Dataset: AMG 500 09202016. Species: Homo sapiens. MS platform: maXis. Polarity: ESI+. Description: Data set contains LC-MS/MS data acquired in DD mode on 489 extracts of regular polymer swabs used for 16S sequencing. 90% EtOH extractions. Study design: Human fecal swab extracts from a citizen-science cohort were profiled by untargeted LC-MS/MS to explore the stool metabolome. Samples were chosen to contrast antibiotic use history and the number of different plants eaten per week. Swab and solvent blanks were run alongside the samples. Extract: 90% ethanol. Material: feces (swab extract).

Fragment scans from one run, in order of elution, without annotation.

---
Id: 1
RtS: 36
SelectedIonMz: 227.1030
productMz: [227.1043,225.0666,209.9564,207.0581,204.9726,203.9739,203.9379,202.9733,199.0827,198.0081,195.9014,189.0444,186.9603,184.9708,183.0770,181.9512,181.0368,176.9795,174.9828,169.1585,167.7949,163.0040,161.9545,161.0657,158.9695,156.9730,148.0562,138.9639,135.9448,119.9501,118.9406,117.9835,116.9685,113.9641,112.9765]
RelativeIntensity: [100,6,8,6,7,3,6,6,7,5,6,8,17,39,28,12,6,7,7,3,5,7,6,25,9,7,7,3,7,7,5,6,7,5,3]

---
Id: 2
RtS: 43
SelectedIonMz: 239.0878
productMz: [239.0884,233.9252,214.9333,204.9431,178.9964,159.9714,155.9771,152.8982,134.9961]
RelativeIntensity: [100,6,10,9,4,9,12,13,11]

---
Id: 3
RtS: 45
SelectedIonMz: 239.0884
productMz: [239.0891,232.9304,227.9543,214.9283,213.9217,204.9489,183.9073,169.9280,153.0579,134.9380,116.9218,97.0982,89.0590]
RelativeIntensity: [100,6,9,5,7,9,17,13,13,11,6,10,10]

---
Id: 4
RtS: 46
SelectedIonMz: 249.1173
productMz: [249.1165,247.1765,242.9340,225.0670,221.0693,207.0548,197.0053,196.9164,182.0722,181.9993,181.0362,163.0277,157.0137,156.0814,131.0267,119.0025,100.9927,85.0638]
RelativeIntensity: [100,3,7,3,6,4,3,5,6,6,12,9,5,5,4,5,5,3]

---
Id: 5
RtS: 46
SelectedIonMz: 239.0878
productMz: [239.0868,226.9459,214.9247,203.9447,199.1654,196.9224,186.9328,183.9120,178.1274,150.9220]
RelativeIntensity: [100,5,16,6,7,7,5,4,6,6]

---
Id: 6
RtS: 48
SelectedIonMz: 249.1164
productMz: [249.1183,235.9902,233.0708,227.1069,221.0168,207.0553,205.0416,203.9351,193.2383,193.0792,189.0428,183.0771,181.0394,164.0314,163.0274,157.9781,152.0586,138.0228]
RelativeIntensity: [100,3,4,9,3,15,4,1,3,3,3,8,4,3,7,5,4,6]

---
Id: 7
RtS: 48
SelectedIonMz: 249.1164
productMz: [249.1146,230.0867,226.9534,226.9204,207.0542,206.9164,189.0445,183.0809,181.0371,177.1194,174.0738,163.0251,161.9858,161.0701,126.0437,102.0651]
RelativeIntensity: [100,12,14,8,5,8,12,9,23,8,9,11,7,12,8,9]

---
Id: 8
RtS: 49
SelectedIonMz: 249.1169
productMz: [249.1166,245.9623,235.9587,233.0622,227.1086,226.9553,207.0525,205.0907,196.0882,186.9392,184.7895,183.0515,177.9960,163.0291,162.8531,161.0070,145.0179,139.0532,105.0085,103.0402,81.0690,80.0467]
RelativeIntensity: [100,3,6,11,6,3,12,6,8,4,2,5,5,10,4,4,4,6,4,5,4,3]

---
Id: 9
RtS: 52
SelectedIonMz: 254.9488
productMz: [252.9471,249.0708,237.9341,236.9550,236.9359,235.9477,231.9279,228.9976,226.9536,221.9573,221.0383,213.9225,212.9641,207.0551,206.9449,203.9433,201.9231,200.9270,199.9312,196.9098,195.9134,194.9540,193.9093,192.0067,187.9297,185.9308,183.9083,178.9940,173.0443,169.9330,168.9277,165.8972,161.0934,155.0099,133.0833,97.0996]
RelativeIntensity: [12,13,13,16,14,9,39,16,16,10,12,100,19,11,8,25,9,7,14,15,10,16,8,12,9,9,10,12,14,19,10,9,9,15,14,18]

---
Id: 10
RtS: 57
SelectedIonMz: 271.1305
productMz: [271.1301,264.9177,255.1127,255.0823,224.9300,220.8850,214.9054,210.9188,207.0515,194.8041,189.0541,183.0780,181.0368,177.0423,161.0655,148.0557,145.0165,131.0021,85.9461]
RelativeIntensity: [100,8,6,14,9,9,8,9,33,3,15,29,12,23,21,10,21,11,8]

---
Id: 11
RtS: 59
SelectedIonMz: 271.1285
productMz: [271.1295,267.0123,254.9045,252.9549,251.0845,236.0671,230.8983,227.0999,207.0594,205.0863,196.0860,191.9804,189.0462,161.0543,139.0506,137.0076,128.8967,100.9919,98.1034,79.0541]
RelativeIntensity: [100,6,5,9,11,7,10,10,16,14,11,10,16,15,12,12,13,8,16,11]

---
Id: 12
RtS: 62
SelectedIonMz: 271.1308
productMz: [271.1299,269.2433,267.9067,259.0841,244.9167,238.8869,233.0615,227.1037,226.7922,211.2036,202.9613,184.0758,181.0375,174.0744,163.1061,161.0633,145.0136,141.1425,139.0532,119.0044]
RelativeIntensity: [100,6,7,5,5,4,4,3,4,3,4,4,7,8,4,17,6,6,7,8]

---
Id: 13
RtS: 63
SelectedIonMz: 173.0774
productMz: [173.0768,155.9698,155.0681,150.0114,149.9518,148.9766,132.0029,131.0679,125.9607,120.9433,102.9567,99.0033,97.0066,85.9442,84.9597]
RelativeIntensity: [100,8,6,6,23,19,9,9,10,7,8,12,7,8,8]

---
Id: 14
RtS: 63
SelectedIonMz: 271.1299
productMz: [271.1299,253.9852,248.9277,247.0786,246.9574,244.0082,233.0727,229.2222,225.0613,205.0859,196.0881,189.0466,187.0248,185.0564,181.0426,174.8966,163.0228,145.0139,85.1026]
RelativeIntensity: [100,14,9,16,16,14,12,16,11,18,12,28,15,18,15,17,12,20,15]

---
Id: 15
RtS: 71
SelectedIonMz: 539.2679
productMz: [539.2650,537.4711,537.3177,537.2764,526.2745,510.6629,504.7294,499.3076,493.3785,491.7679,490.3253,486.3303,485.8110,482.2662,481.2612,481.2219,480.7915,479.3041,470.9028,460.3746,454.9526,451.2685,444.8220,407.2879,402.7382,395.4786,391.1935,380.8804,368.8391,350.7987,336.1891,255.2062,239.9668,229.9196,146.0634,131.0714]
RelativeIntensity: [100,1,1,1,1,1,1,1,2,1,1,2,1,5,15,3,1,2,1,1,1,1,1,2,2,1,1,2,1,1,1,2,1,1,2,2]

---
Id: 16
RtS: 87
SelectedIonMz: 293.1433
productMz: [293.1407,282.9265,271.1202,269.1303,257.1145,251.0735,236.9428,234.0956,227.8795,227.0664,226.0676,218.0961,207.0560,205.0713,203.0442,198.9735,198.0340,193.1342,189.0513,183.0792,181.0323,170.9631,164.0298,159.0296,156.1367,155.0686,119.0029,99.0736]
RelativeIntensity: [100,12,13,12,5,15,6,6,6,9,5,10,5,10,8,11,10,8,12,11,8,15,9,8,7,10,7,8]

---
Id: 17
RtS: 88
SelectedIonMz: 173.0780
productMz: [173.0746,162.0076,161.0821,156.1338,154.0778,150.0121,149.9974,149.9591,146.0751,145.0757,136.0697,132.0053,130.9621,128.1411,126.9951,103.9558,102.9705,97.9927,90.8995]
RelativeIntensity: [100,21,66,32,18,22,19,48,22,41,23,13,12,8,18,24,35,37,16]

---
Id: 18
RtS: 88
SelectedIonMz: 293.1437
productMz: [293.1438,283.6870,273.8982,268.8654,263.9020,251.0821,249.0478,248.1185,246.9283,237.7822,235.1356,233.0742,230.1097,225.0670,214.9346,208.0940,207.0501,205.0841,189.0763,188.9715,156.1390,152.0588,139.0490,118.9987,89.0584]
RelativeIntensity: [100,11,6,9,4,9,6,9,6,4,10,16,7,5,8,6,16,6,6,6,6,8,9,8,4]

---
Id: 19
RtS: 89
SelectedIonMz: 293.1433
productMz: [293.1404,281.9155,278.9212,270.8348,270.8015,269.7384,255.7592,251.1213,251.0833,240.1096,237.1096,234.0635,233.0620,230.1046,227.8905,218.0085,207.9816,207.0572,207.0279,205.0349,196.9173,196.0857,192.1387,178.9997,163.0238,161.0649,161.0017,156.1411,152.9271,151.9830]
RelativeIntensity: [100,10,14,5,6,5,8,11,17,12,10,8,35,41,8,8,9,33,17,11,15,9,6,10,12,20,12,10,8,10]

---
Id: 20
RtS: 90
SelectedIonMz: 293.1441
productMz: [293.1434,291.1599,277.9039,277.1028,261.9067,257.1103,251.0874,248.1111,247.0245,246.9010,230.0988,220.1322,215.0642,212.0943,211.9745,207.0877,193.1434,193.0701,182.0410,181.0352,178.9971,166.0975,156.1379,155.0240,154.0228,137.0125,126.0176]
RelativeIntensity: [100,10,10,17,8,11,19,7,9,13,9,16,8,7,10,11,10,14,11,7,8,11,9,7,7,16,13]

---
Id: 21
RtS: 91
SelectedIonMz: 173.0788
productMz: [173.0765,167.9471,162.9990,162.0082,160.9393,150.0776,150.0143,149.9376,145.0741,141.9792,138.0659,133.9746,131.9669,130.9651,125.9843,122.0192,116.9327,108.9570,105.0125,103.9552,102.9699,97.9914,90.8962,84.9612]
RelativeIntensity: [100,8,7,5,6,10,19,9,41,5,7,18,7,6,7,8,4,7,7,5,31,15,8,19]

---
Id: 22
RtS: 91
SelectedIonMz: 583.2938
productMz: [583.2892,574.1502,567.2925,560.1022,551.9377,547.3456,544.4089,539.2600,535.7645,526.2956,525.2910,514.3860,495.2406,487.5629,481.2560,477.2497,459.7859,448.8498,438.2467,437.2381,424.7256,403.8267,394.1946,363.1561,362.8417,356.8271,339.8864,335.2661,306.9702,304.2684,276.8742,257.0953,231.0877,198.9867]
RelativeIntensity: [100,1,1,1,2,1,2,1,2,3,7,1,2,2,2,2,1,1,1,1,2,2,1,1,1,1,2,2,1,2,1,2,2,2]

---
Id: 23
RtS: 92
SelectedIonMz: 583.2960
productMz: [583.2958,581.1998,578.1383,576.0119,547.4928,546.6998,543.4459,538.9598,538.8524,536.7766,531.7659,531.2247,526.2875,525.2847,518.7446,516.2958,507.2729,495.2342,485.4402,481.8657,481.4495,481.2439,462.7934,451.2262,443.0889,419.2134,401.2549,399.0800,393.2061,357.8461,345.8365,288.1487,268.9304,151.0920,136.9291,103.0424]
RelativeIntensity: [100,1,1,1,1,2,2,1,2,1,2,2,3,13,2,2,2,1,1,2,2,1,1,1,1,2,3,2,2,2,2,2,2,2,2,2]

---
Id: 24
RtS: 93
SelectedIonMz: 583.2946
productMz: [583.2950,581.7103,575.3480,527.2679,527.0680,526.3163,525.2858,508.8309,508.7385,507.2752,505.1223,495.2165,484.5023,474.8110,471.0718,451.7057,447.1311,420.3732,417.8362,414.7822,411.9546,407.1806,403.0843,375.1968,363.1585,294.3641,249.1520,231.0804,225.1573,201.0508,165.1667,156.1369,140.9136,135.0015,92.9614,83.0485]
RelativeIntensity: [100,1,1,2,2,2,12,1,1,3,1,1,1,1,2,1,1,3,1,1,2,1,1,1,1,1,2,2,2,1,2,1,1,2,1,1]

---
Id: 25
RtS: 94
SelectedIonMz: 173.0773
productMz: [173.0785,166.9509,161.0774,154.0833,150.0739,150.0129,145.0761,131.9256,127.0639,125.9881,117.9976,97.9889,90.8959,84.9580,82.0663]
RelativeIntensity: [64,6,21,16,9,81,100,19,21,25,11,10,16,25,18]

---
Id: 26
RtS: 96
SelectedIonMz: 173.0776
productMz: [173.0759,158.8837,154.0776,151.0189,150.0777,150.0148,149.9382,145.0748,142.9855,136.0943,127.0635,122.0177,113.9592,109.1066,102.9714,84.9612]
RelativeIntensity: [100,6,12,6,23,55,10,51,11,11,10,13,8,14,7,14]

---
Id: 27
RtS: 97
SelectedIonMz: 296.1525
productMz: [296.1521,294.1591,282.8848,281.9194,272.9280,272.1448,266.9166,263.0977,257.2402,254.8710,249.9370,246.0434,235.1011,234.9613,216.9319,215.0182,211.0474,209.0529,208.1133,198.9258,194.9529,193.0880,177.1204,171.1309,163.0033,156.0778,147.0211,145.0787,139.1468,136.9365,133.0897,114.9513,102.0671,96.9375,89.0601,85.0120]
RelativeIntensity: [100,8,5,12,7,10,13,4,7,6,7,4,4,3,5,5,5,4,4,7,3,7,10,4,3,5,5,7,7,5,6,6,8,4,14,5]

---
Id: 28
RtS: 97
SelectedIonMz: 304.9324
productMz: [303.1403,294.0781,286.9166,284.6960,281.9152,279.9174,279.1238,276.9261,265.8942,264.8997,263.9041,261.9120,245.8948,227.8764,219.0773,163.8837,89.0598]
RelativeIntensity: [62,11,12,5,68,9,11,12,14,23,100,24,20,6,12,8,9]

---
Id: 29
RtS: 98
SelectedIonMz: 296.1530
productMz: [296.1537,294.1476,278.9624,265.9036,261.9012,260.8554,251.0750,245.0856,237.0654,235.1272,233.0036,232.8815,218.1036,207.0525,200.9224,196.0215,181.1220,176.9513,139.0748,122.9908,95.0479,89.0559,84.9602]
RelativeIntensity: [96,100,9,21,22,24,26,31,19,24,20,34,34,22,28,13,29,23,28,28,29,20,24]

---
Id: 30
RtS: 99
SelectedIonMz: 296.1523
productMz: [296.1499,277.2082,272.9131,266.9175,255.9145,193.0638,179.0994,124.0798]
RelativeIntensity: [100,5,8,8,11,9,9,13]

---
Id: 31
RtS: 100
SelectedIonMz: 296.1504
productMz: [294.1515,268.9406,208.0590,171.9954,168.9236,148.9827,143.0845,133.0898,132.0860,121.1016,118.9168,106.0837,89.0616]
RelativeIntensity: [100,48,28,45,45,27,54,42,39,27,54,56,49]

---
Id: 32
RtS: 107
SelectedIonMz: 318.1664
productMz: [318.1646,311.3799,295.8595,284.9272,275.8829,229.0183,209.0828,199.8755,179.0241,166.0895,91.0750]
RelativeIntensity: [100,8,5,4,5,8,7,8,8,8,8]

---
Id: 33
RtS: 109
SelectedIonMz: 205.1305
productMz: [205.1288,196.1281,190.9598,186.9315,185.9283,181.0122,180.9490,178.1205,163.9149,135.9408,128.9523]
RelativeIntensity: [100,11,4,3,3,2,3,33,3,2,2]

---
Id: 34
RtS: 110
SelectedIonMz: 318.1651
productMz: [318.1633,279.0947,277.9073,265.9127,260.0531,255.2291,248.8008,233.9104,230.9362,229.9911,221.2258,162.0676,136.9284,133.0852,89.0629,84.9583]
RelativeIntensity: [100,10,9,7,5,19,8,7,7,5,10,10,7,12,4,3]

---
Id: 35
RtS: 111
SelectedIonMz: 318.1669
productMz: [318.1635,301.1429,284.9126,278.9004,267.9236,263.9052,250.9320,237.0703,230.9231,216.9709,211.2040,207.0559,202.1393,154.0185,149.0360,119.0439,89.0585,80.0597]
RelativeIntensity: [100,5,6,9,6,12,5,8,14,9,7,10,9,9,11,8,19,17]

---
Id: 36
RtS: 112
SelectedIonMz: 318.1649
productMz: [318.1652,315.2132,313.2087,305.3814,260.7560,255.2294,254.0036,243.8924,239.0845,234.0774,229.0082,209.0333,208.9468,186.9320,174.9011,168.0522,163.0276,108.9301]
RelativeIntensity: [100,7,4,7,4,7,7,3,6,6,4,10,6,7,14,9,8,8]

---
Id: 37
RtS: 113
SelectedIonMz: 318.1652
productMz: [318.1637,316.1585,316.1211,292.3546,289.0670,279.1089,275.8899,242.9143,237.0987,227.0932,225.1189,181.9746,179.1068,164.1025,156.1376,143.9967,89.0592,84.0884]
RelativeIntensity: [100,7,4,5,4,2,6,2,4,4,3,2,4,5,6,7,13,4]

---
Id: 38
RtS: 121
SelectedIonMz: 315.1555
productMz: [315.1578,312.9266,303.1213,300.9369,300.1008,296.0920,295.1065,294.9230,291.8926,286.1122,284.1705,277.0937,276.9068,271.8693,257.0790,256.0648,251.0755,248.9021,231.0542,226.0438,219.0514,207.0521,193.0619,189.0420,181.0371,177.1126,166.0910,165.0266,163.0280,149.0560,143.0022,115.0068,105.0331,103.0385,89.0609,84.9604]
RelativeIntensity: [100,8,3,5,4,4,4,4,3,5,4,3,8,3,4,6,8,3,3,4,5,7,4,3,11,4,4,5,6,4,4,4,4,5,3,4]

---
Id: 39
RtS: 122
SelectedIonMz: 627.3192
productMz: [627.3201,625.2744,624.3065,618.4243,607.7593,602.1213,591.5851,589.6863,584.3020,583.2893,582.7587,575.9691,570.3088,569.3135,564.1625,554.7368,552.3099,530.2772,529.5428,528.4957,524.7597,515.1738,485.0210,481.2709,477.7361,460.2305,451.2334,434.1475,414.2793,407.2708,407.1929,401.3776,396.9907,363.1555,319.1350,103.0426]
RelativeIntensity: [100,2,1,1,1,1,2,2,1,1,2,1,2,7,1,1,1,2,1,2,1,1,1,2,2,1,2,1,1,2,2,1,2,2,3,1]

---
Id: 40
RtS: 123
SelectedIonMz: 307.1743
productMz: [305.2042,305.1473,284.1732,283.1891,282.9183,272.9266,269.9066,264.9042,263.9059,260.1622,255.8963,248.8944,245.8983,232.1189,228.9417,209.8760,193.0657,188.1045,181.1567,149.9395,149.0376,144.0778,133.0815,90.0649,89.0596]
RelativeIntensity: [7,15,14,29,14,17,19,32,29,15,10,11,29,17,19,10,14,18,11,17,15,51,16,14,100]
